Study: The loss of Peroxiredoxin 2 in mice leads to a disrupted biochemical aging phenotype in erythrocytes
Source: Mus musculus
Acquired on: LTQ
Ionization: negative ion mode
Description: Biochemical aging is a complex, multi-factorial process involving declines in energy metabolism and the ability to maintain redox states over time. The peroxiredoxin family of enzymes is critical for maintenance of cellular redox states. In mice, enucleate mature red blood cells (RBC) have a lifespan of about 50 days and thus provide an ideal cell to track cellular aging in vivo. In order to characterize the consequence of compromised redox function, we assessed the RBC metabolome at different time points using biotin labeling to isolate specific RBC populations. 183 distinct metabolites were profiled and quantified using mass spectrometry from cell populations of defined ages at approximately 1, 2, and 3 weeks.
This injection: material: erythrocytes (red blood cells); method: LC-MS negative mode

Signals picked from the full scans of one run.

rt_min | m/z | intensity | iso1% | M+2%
5.08 | 648.1 | 2.3e3 | - | -
5.08 | 358.3 | 2.2e3 | - | -
5.08 | 575.9 | 2.1e3 | - | -
5.08 | 453.4 | 1.8e3 | - | -
5.08 | 460.2 | 1.6e3 | - | -
5.09 | 239.2 | 7.6e3 | - | -
5.09 | 453.9 | 5.0e3 | - | -
5.09 | 142.3 | 4.2e3 | - | -
5.09 | 471.8 | 2.6e3 | - | -
5.09 | 382.5 | 1.8e3 | - | -
5.09 | 266.5 | 1.2e4 | - | -
5.09 | 463.3 | 3.3e3 | - | -
5.09 | 883.8 | 3.2e3 | - | -
5.09 | 764.2 | 2.8e3 | - | -
5.09 | 393.7 | 2.3e3 | - | -
5.10 | 274.0 | 1.0e4 | - | -
5.10 | 275.0 | 6.7e3 | - | -
5.10 | 204.2 | 3.7e3 | - | -
5.10 | 436.0 | 3.3e3 | - | -
5.10 | 513.1 | 2.2e3 | - | -
5.10 | 494.3 | 1.7e3 | - | -
5.10 | 804.9 | 1.6e3 | - | -
5.11 | 206.4 | 1.4e4 | - | -
5.11 | 422.8 | 3.4e3 | - | -
5.11 | 427.2 | 3.4e3 | - | -
5.11 | 395.3 | 3.3e3 | - | -
5.11 | 362.1 | 2.7e3 | - | -
5.11 | 419.4 | 2.6e3 | - | -
5.11 | 809.4 | 2.2e3 | - | -
5.11 | 442.6 | 1.7e3 | - | -
5.11 | 341.3 | 1.0e4 | - | -
5.11 | 364.3 | 7.0e3 | - | -
5.11 | 361.1 | 5.0e3 | - | -
5.11 | 833.2 | 4.5e3 | - | -
5.11 | 409.5 | 3.4e3 | - | -
5.11 | 461.6 | 3.1e3 | - | -
5.11 | 421.4 | 2.8e3 | - | -
5.11 | 423.2 | 2.6e3 | - | -
5.11 | 791.0 | 2.5e3 | - | -
5.11 | 390.0 | 2.2e3 | - | -
